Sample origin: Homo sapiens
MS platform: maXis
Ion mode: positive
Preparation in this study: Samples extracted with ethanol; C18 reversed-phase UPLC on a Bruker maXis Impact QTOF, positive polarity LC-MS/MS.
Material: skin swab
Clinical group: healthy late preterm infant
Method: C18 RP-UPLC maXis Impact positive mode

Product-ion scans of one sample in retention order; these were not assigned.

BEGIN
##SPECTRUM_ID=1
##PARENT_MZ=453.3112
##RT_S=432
m/z;height
453.311;1000
450.298;289
450.801;263
451.287;106
133.091;99
251.086;77
277.104;58
177.119;43
451.361;41
149.065;37
END

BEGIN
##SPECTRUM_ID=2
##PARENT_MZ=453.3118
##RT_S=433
m/z;height
453.312;1000
450.301;262
450.804;251
451.286;137
251.063;118
277.104;91
251.090;80
89.064;78
205.062;64
207.069;60
149.067;44
249.127;41
161.066;40
133.073;39
147.044;36
177.062;36
END

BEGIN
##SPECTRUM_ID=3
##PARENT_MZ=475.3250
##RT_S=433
m/z;height
473.363;1000
475.325;828
472.316;170
472.818;98
133.089;34
144.079;25
END

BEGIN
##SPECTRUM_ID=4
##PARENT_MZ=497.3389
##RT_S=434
m/z;height
497.338;1000
494.328;113
133.092;81
494.834;81
495.306;61
495.335;58
89.063;52
495.266;27
177.120;22
495.835;20
121.070;18
109.101;17
233.082;17
494.272;17
END

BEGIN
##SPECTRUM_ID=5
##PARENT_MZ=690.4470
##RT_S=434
m/z;height
690.441;1000
133.091;67
687.431;52
687.937;48
375.266;44
305.259;35
144.083;33
261.230;29
688.436;28
177.119;25
89.063;22
184.080;21
407.219;21
165.099;18
337.115;18
451.250;18
619.453;16
121.071;16
END

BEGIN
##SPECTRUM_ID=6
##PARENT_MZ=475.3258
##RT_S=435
m/z;height
473.363;1000
475.322;857
472.815;155
472.315;128
133.092;50
177.118;37
89.064;32
277.101;26
450.306;25
233.082;23
155.092;21
END

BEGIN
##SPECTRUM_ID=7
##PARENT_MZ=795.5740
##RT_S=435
m/z;height
795.574;1000
793.507;15
793.557;11
793.000;9
792.491;8
794.007;8
133.092;6
END

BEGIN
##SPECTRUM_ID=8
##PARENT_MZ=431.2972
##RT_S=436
m/z;height
429.334;1000
431.296;324
428.287;207
428.789;141
89.064;60
251.088;47
215.031;45
133.092;41
277.106;37
429.236;36
149.064;30
157.114;26
END

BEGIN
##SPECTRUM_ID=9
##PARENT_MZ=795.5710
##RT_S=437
m/z;height
795.571;1000
793.499;14
478.271;11
133.091;10
477.259;8
END

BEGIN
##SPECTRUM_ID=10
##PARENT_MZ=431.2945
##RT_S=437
m/z;height
429.333;1000
431.295;502
428.287;415
428.789;392
105.039;53
251.088;51
233.076;50
406.774;43
159.125;38
207.060;38
END

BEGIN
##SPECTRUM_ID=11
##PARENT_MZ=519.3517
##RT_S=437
m/z;height
519.349;1000
517.388;366
516.339;91
516.842;82
133.089;38
89.063;37
517.297;23
102.073;19
177.118;18
333.200;13
END

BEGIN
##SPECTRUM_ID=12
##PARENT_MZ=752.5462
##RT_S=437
m/z;height
752.547;1000
749.471;30
749.973;27
750.474;15
END

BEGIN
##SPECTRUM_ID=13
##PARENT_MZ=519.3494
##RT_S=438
m/z;height
517.388;1000
519.348;978
516.340;113
516.841;68
133.091;42
89.063;32
517.260;28
END

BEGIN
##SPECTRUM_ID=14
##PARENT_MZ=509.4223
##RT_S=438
m/z;height
507.346;1000
133.089;191
89.063;135
177.117;67
149.064;32
277.104;31
483.810;31
END

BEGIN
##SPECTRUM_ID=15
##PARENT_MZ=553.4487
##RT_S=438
m/z;height
551.370;1000
133.090;460
89.063;345
177.116;172
551.849;82
85.104;48
207.063;47
117.097;46
71.088;42
527.834;42
551.662;42
527.338;40
239.156;39
113.135;36
149.067;36
END

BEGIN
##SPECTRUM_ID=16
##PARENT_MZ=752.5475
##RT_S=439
m/z;height
752.546;1000
749.471;30
749.972;17
750.476;14
END

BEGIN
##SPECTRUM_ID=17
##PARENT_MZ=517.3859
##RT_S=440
m/z;height
517.388;1000
514.328;23
514.829;18
515.370;12
515.329;10
133.090;9
177.118;8
149.067;5
END

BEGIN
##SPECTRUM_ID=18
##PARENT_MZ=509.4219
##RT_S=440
m/z;height
507.347;1000
89.063;532
133.090;459
177.117;97
507.827;81
483.800;79
491.292;70
483.304;68
239.158;66
233.086;64
END

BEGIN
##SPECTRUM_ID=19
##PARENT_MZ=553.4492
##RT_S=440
m/z;height
551.369;1000
133.091;811
89.063;277
177.119;259
85.105;125
551.309;114
551.847;101
134.095;97
71.089;92
283.185;63
371.244;54
551.654;54
117.098;49
550.353;49
END

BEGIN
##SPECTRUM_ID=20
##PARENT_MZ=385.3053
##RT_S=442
m/z;height
385.305;1000
251.087;24
362.245;19
233.080;18
277.101;18
207.063;15
225.061;10
89.063;9
205.096;9
161.068;8
END

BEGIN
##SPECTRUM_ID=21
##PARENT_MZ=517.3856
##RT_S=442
m/z;height
517.388;1000
514.823;43
133.093;38
514.326;34
515.347;24
89.064;19
177.119;11
449.184;10
144.085;10
END

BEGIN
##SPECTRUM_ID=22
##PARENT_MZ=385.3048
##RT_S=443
m/z;height
385.306;1000
207.059;49
277.105;44
251.090;40
362.242;31
233.076;24
196.093;24
362.751;23
274.184;22
252.181;15
293.156;13
END

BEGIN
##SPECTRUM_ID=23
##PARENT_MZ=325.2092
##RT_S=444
m/z;height
325.209;1000
269.145;102
215.028;19
285.073;16
105.036;10
END

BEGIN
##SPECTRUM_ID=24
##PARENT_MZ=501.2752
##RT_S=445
m/z;height
501.276;1000
445.210;274
215.051;136
371.137;95
427.201;86
399.205;80
498.343;70
446.217;63
401.218;55
345.160;48
389.146;45
498.839;39
497.838;36
499.302;33
499.362;33
233.061;31
343.136;28
327.142;25
END

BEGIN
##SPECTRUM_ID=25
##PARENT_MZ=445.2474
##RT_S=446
m/z;height
443.349;1000
445.247;348
389.183;141
315.107;101
179.074;87
259.042;66
333.117;62
371.172;26
390.186;25
343.175;24
END

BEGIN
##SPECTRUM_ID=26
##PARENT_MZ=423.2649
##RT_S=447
m/z;height
180.996;1000
153.000;412
162.984;296
199.007;160
134.988;87
237.060;51
181.999;47
END

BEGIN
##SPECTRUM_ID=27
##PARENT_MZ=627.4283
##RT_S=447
m/z;height
325.209;1000
326.212;172
624.055;107
327.213;24
END

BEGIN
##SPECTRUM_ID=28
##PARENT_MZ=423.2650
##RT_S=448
m/z;height
180.996;1000
153.000;482
162.985;337
199.006;156
134.988;107
181.999;46
237.060;42
END

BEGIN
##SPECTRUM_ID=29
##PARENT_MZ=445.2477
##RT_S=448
m/z;height
443.349;1000
445.248;646
389.183;302
315.107;193
259.043;167
179.074;163
333.118;137
390.186;54
343.177;49
371.173;45
177.034;39
287.112;39
277.054;28
316.111;26
345.192;25
END

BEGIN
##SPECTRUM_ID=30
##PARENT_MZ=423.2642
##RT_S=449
m/z;height
180.995;1000
153.000;509
162.984;352
199.006;164
134.988;116
237.059;44
181.998;42
END

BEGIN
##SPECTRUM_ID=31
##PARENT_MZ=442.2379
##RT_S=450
m/z;height
389.182;1000
315.107;714
259.042;656
179.073;649
333.118;506
343.175;200
180.996;173
287.110;156
177.034;154
371.171;150
390.185;113
277.053;94
345.190;76
197.084;71
231.048;61
316.112;59
159.023;59
153.001;56
END

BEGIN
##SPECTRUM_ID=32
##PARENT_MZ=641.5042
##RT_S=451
m/z;height
325.208;1000
337.115;636
133.089;186
326.213;158
338.117;146
177.117;107
89.064;58
639.398;51
183.218;46
85.104;40
327.212;39
639.908;25
134.093;23
END

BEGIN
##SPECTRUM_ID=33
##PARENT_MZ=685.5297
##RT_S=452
m/z;height
445.246;1000
133.090;290
446.247;212
89.063;188
177.119;131
682.461;126
683.449;121
183.217;105
389.186;77
221.148;62
315.296;61
315.105;49
619.458;49
447.255;44
636.426;44
134.094;41
682.384;39
85.107;38
END

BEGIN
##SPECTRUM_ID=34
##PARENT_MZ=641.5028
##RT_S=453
m/z;height
325.209;1000
337.115;616
133.090;225
326.211;163
338.119;132
177.118;116
639.411;103
89.063;65
639.908;58
445.250;50
575.425;45
221.146;44
339.118;41
428.784;37
428.292;33
178.123;32
638.440;31
134.092;30
END

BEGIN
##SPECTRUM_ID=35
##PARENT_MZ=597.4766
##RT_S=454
m/z;height
595.269;1000
133.090;203
375.152;189
473.230;165
89.064;136
595.378;74
177.115;70
376.153;64
474.239;49
384.263;35
261.117;33
221.142;31
85.106;29
253.108;26
183.217;25
407.072;22
594.412;21
133.062;21
END

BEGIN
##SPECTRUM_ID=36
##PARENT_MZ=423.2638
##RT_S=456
m/z;height
180.995;1000
152.999;473
162.984;363
199.006;174
134.989;104
237.060;42
182.000;41
171.011;26
133.090;25
89.064;23
255.070;22
END

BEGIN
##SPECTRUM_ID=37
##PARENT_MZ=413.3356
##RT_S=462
m/z;height
413.337;1000
410.483;49
215.030;38
149.066;31
END

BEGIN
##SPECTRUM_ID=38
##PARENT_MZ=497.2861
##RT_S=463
m/z;height
497.288;1000
441.224;154
133.090;64
442.226;52
367.143;46
423.216;44
385.155;37
395.210;35
END

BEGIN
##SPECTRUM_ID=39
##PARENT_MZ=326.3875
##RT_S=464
m/z;height
326.388;1000
186.227;216
187.231;35
184.212;24
197.015;13
END

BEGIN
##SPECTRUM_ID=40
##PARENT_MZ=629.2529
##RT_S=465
m/z;height
629.253;1000
409.137;360
261.117;247
507.215;129
410.142;63
262.120;51
287.097;40
508.216;37
133.088;31
337.121;28
409.064;25
626.021;21
89.063;20
189.023;20
END

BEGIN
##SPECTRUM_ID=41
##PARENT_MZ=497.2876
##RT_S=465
m/z;height
497.286;1000
441.217;143
261.113;78
END

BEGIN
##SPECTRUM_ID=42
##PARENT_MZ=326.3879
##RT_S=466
m/z;height
326.387;1000
186.227;191
187.234;19
184.210;17
END

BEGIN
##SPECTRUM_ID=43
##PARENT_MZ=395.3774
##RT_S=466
m/z;height
395.378;1000
145.106;689
159.121;615
147.120;562
133.104;462
173.138;327
131.089;281
157.105;277
107.090;209
161.137;207
81.073;195
213.169;166
83.089;164
255.221;151
123.124;148
171.119;141
98.986;127
95.092;123
END

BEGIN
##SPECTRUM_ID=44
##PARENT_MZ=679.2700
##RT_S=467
m/z;height
365.147;1000
677.501;967
337.115;480
366.151;214
338.117;115
367.155;33
END

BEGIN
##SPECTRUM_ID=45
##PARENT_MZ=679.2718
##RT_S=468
m/z;height
365.146;1000
677.501;803
337.114;457
366.150;224
338.117;108
367.148;28
END

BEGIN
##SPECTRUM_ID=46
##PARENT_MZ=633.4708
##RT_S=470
m/z;height
633.470;1000
630.257;51
631.253;38
631.434;37
337.112;23
630.432;17
262.119;16
END

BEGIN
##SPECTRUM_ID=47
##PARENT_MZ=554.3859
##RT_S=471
m/z;height
554.385;1000
551.379;45
552.348;25
552.396;25
END

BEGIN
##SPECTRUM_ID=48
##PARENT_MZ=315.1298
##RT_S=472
m/z;height
149.063;1000
105.038;303
150.068;109
END

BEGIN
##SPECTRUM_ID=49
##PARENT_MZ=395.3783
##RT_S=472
m/z;height
145.105;1000
159.121;683
147.121;564
395.375;546
133.104;407
105.073;317
157.105;316
173.136;245
131.090;245
161.137;236
109.104;227
107.088;218
95.089;217
160.127;198
135.120;193
213.169;191
123.121;165
119.090;164
END

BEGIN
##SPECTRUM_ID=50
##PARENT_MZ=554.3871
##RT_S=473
m/z;height
554.387;1000
551.371;32
551.877;32
552.385;20
END

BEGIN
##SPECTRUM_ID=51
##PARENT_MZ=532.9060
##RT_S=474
m/z;height
531.400;1000
END

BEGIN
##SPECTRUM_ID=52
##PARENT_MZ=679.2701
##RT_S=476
m/z;height
365.146;1000
337.113;417
677.497;289
366.147;208
338.116;106
END

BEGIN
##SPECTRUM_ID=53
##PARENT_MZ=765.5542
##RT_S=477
m/z;height
765.551;1000
449.317;181
451.280;123
450.321;83
337.111;66
452.277;36
763.482;25
451.337;19
762.530;17
END

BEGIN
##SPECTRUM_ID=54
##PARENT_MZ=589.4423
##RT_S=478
m/z;height
411.373;1000
589.444;760
412.375;203
429.381;35
413.381;33
587.313;20
END

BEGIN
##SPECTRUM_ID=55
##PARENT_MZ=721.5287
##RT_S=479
m/z;height
721.525;1000
719.438;18
337.114;17
718.436;14
END

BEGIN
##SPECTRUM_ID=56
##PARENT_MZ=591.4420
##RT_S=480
m/z;height
589.444;1000
411.374;867
412.376;257
429.384;46
393.362;29
END

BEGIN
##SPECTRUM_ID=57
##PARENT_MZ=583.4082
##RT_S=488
m/z;height
583.407;1000
133.089;26
581.391;18
581.333;16
267.157;14
580.395;13
117.093;12
505.354;12
483.386;12
END

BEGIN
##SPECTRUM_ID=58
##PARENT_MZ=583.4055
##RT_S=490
m/z;height
583.406;1000
337.116;22
580.417;19
484.381;17
581.358;17
580.895;15
133.087;14
END

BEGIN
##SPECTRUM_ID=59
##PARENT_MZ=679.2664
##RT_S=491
m/z;height
365.145;1000
337.113;539
366.148;284
338.117;119
677.500;32
367.151;31
677.433;23
END

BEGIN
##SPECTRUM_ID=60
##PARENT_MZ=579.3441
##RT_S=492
m/z;height
263.001;1000
180.994;449
235.005;382
244.990;213
319.065;141
199.005;103
219.011;93
264.004;86
237.057;81
449.205;79
216.995;78
152.999;75
162.983;70
375.130;65
393.139;52
291.069;42
337.075;40
281.011;39
END

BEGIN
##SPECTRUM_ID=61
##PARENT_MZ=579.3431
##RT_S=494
m/z;height
263.001;1000
180.994;453
235.006;355
244.990;191
319.065;148
199.004;108
237.057;95
264.004;91
449.204;83
219.010;81
216.995;68
162.983;61
152.998;59
375.129;52
393.140;49
281.012;42
291.069;34
293.121;31
END

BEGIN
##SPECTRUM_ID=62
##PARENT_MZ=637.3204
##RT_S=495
m/z;height
581.256;1000
637.321;460
582.257;347
393.096;335
525.193;299
337.031;238
526.197;99
147.120;68
583.261;63
469.121;54
394.099;52
325.208;29
239.051;26
338.036;24
295.115;23
189.167;22
527.198;22
449.162;21
END

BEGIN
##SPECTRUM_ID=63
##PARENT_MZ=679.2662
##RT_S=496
m/z;height
365.145;1000
337.114;471
581.256;406
637.319;336
366.146;236
638.322;144
582.259;132
338.114;95
525.188;89
393.095;49
337.028;44
367.149;39
583.258;36
677.453;26
365.077;25
677.505;24
101.074;22
END

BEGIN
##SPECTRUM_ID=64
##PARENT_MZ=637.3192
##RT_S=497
m/z;height
581.256;1000
393.095;401
637.320;385
582.258;352
525.191;350
337.031;259
526.193;85
147.121;70
394.101;59
583.261;56
469.129;50
239.051;46
338.035;34
END

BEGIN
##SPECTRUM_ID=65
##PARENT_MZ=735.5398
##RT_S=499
m/z;height
735.539;1000
337.115;21
365.146;15
556.475;15
END

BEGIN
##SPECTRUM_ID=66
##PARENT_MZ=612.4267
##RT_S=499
m/z;height
612.426;1000
315.104;35
269.143;33
561.261;30
283.276;25
609.385;20
610.430;20
393.364;20
END

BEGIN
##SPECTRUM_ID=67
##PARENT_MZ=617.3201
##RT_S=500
m/z;height
617.321;1000
540.017;477
315.103;229
269.142;201
558.028;177
477.999;174
259.040;117
561.247;116
179.073;114
476.004;109
389.177;99
613.935;98
393.979;89
331.098;78
455.996;58
413.987;53
562.267;46
275.032;44
END

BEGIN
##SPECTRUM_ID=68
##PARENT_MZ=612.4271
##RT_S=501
m/z;height
612.427;1000
609.346;39
180.993;32
315.105;32
561.260;28
269.146;25
609.412;22
610.344;21
259.040;20
389.177;20
175.139;19
543.255;17
283.265;16
609.924;16
209.062;15
275.031;14
317.180;14
265.126;13
END

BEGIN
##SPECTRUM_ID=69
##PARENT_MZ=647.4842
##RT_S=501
m/z;height
647.486;1000
337.112;528
338.113;37
END

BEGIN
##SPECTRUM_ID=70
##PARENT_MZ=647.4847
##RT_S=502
m/z;height
647.486;1000
337.112;578
338.117;48
645.456;13
END

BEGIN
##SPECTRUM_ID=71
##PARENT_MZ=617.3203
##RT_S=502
m/z;height
617.319;1000
540.019;422
315.105;218
269.143;176
558.032;163
477.999;161
389.178;118
259.040;113
179.072;109
613.930;102
561.256;99
393.979;98
543.246;97
476.006;87
331.100;78
614.430;58
167.072;50
415.977;50
END

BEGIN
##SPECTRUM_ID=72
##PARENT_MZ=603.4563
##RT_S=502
m/z;height
603.458;1000
601.325;192
315.104;80
527.250;42
259.039;35
545.260;27
471.189;22
447.301;21
117.093;20
499.257;20
505.342;19
389.259;19
313.205;18
179.072;16
528.253;14
316.106;14
233.177;11
563.382;11
END

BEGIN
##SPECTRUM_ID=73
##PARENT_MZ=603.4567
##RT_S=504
m/z;height
603.457;1000
601.323;146
315.105;56
447.303;31
527.250;28
259.037;23
545.260;23
389.261;22
179.073;21
117.093;20
365.145;19
331.215;17
505.350;17
499.256;17
175.136;13
471.171;11
316.107;10
501.262;9
END

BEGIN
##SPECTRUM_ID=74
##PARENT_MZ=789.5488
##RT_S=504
m/z;height
789.552;1000
309.287;24
787.944;16
787.530;16
786.532;14
445.251;13
310.287;12
337.104;11
END
